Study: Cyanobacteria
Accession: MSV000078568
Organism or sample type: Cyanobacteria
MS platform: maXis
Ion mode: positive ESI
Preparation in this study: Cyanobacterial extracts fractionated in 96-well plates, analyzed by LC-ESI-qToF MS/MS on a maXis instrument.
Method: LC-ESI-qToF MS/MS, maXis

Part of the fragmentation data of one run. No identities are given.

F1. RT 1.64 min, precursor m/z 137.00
116.00 100
107.00 55
99.49 41
108.49 21
97.99 19
125.01 19
90.48 18
134.94 14
116.97 8
98.99 8

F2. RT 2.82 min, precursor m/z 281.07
281.07 100
193.04 23
238.06 21
279.19 15
239.06 12
281.14 9
256.07 8
232.98 8
240.99 7
281.19 7

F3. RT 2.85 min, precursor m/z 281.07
281.07 100
238.06 24
193.04 10
263.05 7
279.19 6
261.03 5
194.04 5
221.03 4
239.06 4
201.09 4

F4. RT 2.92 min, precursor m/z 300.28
300.28 100
239.04 6
221.12 4
162.97 4
180.98 4
263.73 3
222.08 2
208.17 2
141.14 2
257.05 2

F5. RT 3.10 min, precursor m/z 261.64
183.13 100
184.13 19
205.13 15
208.02 12
220.54 11
138.99 11
193.08 11
196.13 11
219.17 11
179.11 10

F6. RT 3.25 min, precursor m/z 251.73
251.73 100
195.67 55
249.15 15
249.11 15
240.54 12
180.02 11
208.95 11
243.63 11
216.19 11
157.97 11

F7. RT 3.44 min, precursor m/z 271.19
271.19 100
200.04 10
234.43 10
223.22 10
168.82 9
194.16 9
228.22 8
229.65 8
243.90 8
137.13 8

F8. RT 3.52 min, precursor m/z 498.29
323.26 100
464.28 52
207.21 33
129.06 32
169.09 27
357.26 25
324.26 19
294.18 19
465.28 19
310.10 17

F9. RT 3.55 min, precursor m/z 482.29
323.26 100
324.26 18
341.27 17
249.22 16
231.20 16
292.26 15
482.29 15
207.21 14
465.28 13
325.26 12

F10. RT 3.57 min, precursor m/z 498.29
323.26 100
464.28 39
324.26 27
357.26 20
294.18 20
337.27 13
169.08 12
465.28 11
310.10 10
187.10 10

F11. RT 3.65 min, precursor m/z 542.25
184.07 100
506.32 25
540.33 23
542.25 23
398.10 21
540.27 13
522.31 11
507.50 11
198.98 11
498.48 8

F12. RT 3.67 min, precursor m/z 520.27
520.26 100
376.11 34
359.26 17
333.07 15
164.01 13
459.21 12
253.10 10
502.25 9
249.01 9
129.05 9

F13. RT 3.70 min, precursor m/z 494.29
357.26 100
464.28 96
323.26 88
310.10 42
169.08 38
339.25 37
294.18 37
187.09 28
446.27 28
138.09 20

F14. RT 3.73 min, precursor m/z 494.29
464.27 100
323.26 71
357.26 48
353.26 36
138.09 32
129.05 30
446.27 25
310.10 24
294.18 21
173.02 20

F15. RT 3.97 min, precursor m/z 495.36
184.07 100
495.35 96
185.08 18
104.11 11
323.26 10
357.26 9
354.28 9
125.00 9
465.27 9
239.11 9

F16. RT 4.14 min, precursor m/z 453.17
453.17 100
450.90 2
406.96 2
352.64 2
285.61 2
338.89 2
374.67 2
357.92 2
325.89 2
339.27 2

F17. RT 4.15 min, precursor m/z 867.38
453.17 100
454.17 27
455.17 23
184.09 8
453.09 7
784.61 6
378.26 6
776.28 6
809.75 6
702.63 6

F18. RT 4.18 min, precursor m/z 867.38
453.17 100
454.17 35
455.17 14
437.19 6
453.35 5

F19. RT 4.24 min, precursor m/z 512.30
437.19 100
512.30 15
438.20 13
439.21 10
353.26 8
416.91 7
211.23 7
357.25 6
341.34 6
478.29 6

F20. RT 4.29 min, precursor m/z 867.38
453.17 100
454.17 25
455.17 13

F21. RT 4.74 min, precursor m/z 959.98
959.97 100
879.67 14
769.69 12
808.10 11
855.53 11
846.89 11
218.29 10
406.16 9
742.29 9
850.65 9

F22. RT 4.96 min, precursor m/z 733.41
733.41 100
327.16 17
441.23 16
427.22 15
428.22 15
395.19 15
429.24 13
731.42 12
369.21 11
339.17 11

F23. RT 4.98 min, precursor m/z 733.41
733.40 100
731.40 18
427.21 16
429.24 13
397.21 11
667.39 10
325.18 9
369.17 9
556.83 9
428.21 8

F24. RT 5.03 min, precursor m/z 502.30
361.27 100
362.28 32
295.28 12
363.29 11
442.37 11
502.29 11
456.84 10
342.15 10
415.26 9
413.36 9

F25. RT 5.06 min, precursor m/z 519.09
519.08 100
184.07 12
517.34 6
428.10 6
367.90 6
392.35 6
444.82 5
489.23 5
223.13 4
296.29 4

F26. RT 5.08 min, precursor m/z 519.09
519.08 100
184.07 11
507.49 6
498.49 6
347.94 5
129.07 4
436.21 4
498.80 4
303.17 3
480.23 3

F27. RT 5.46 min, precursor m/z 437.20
437.19 100
355.43 6
249.13 6
371.16 6
434.78 6
352.03 6
294.50 5
254.90 5
328.38 5
411.13 5

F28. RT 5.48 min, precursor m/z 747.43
747.42 100
427.22 19
745.40 15
441.24 15
259.11 13
622.01 10
666.23 9
156.79 9
727.39 9
370.31 9

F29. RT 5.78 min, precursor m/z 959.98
959.96 100
371.94 12
518.33 9
615.34 9
910.80 9
902.84 9
844.75 9
870.13 9
891.25 9
864.80 8

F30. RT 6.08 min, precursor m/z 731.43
731.42 100
534.84 12
699.39 10
667.36 8
200.96 8
648.90 8
504.84 8
594.82 7
327.16 7
650.17 7
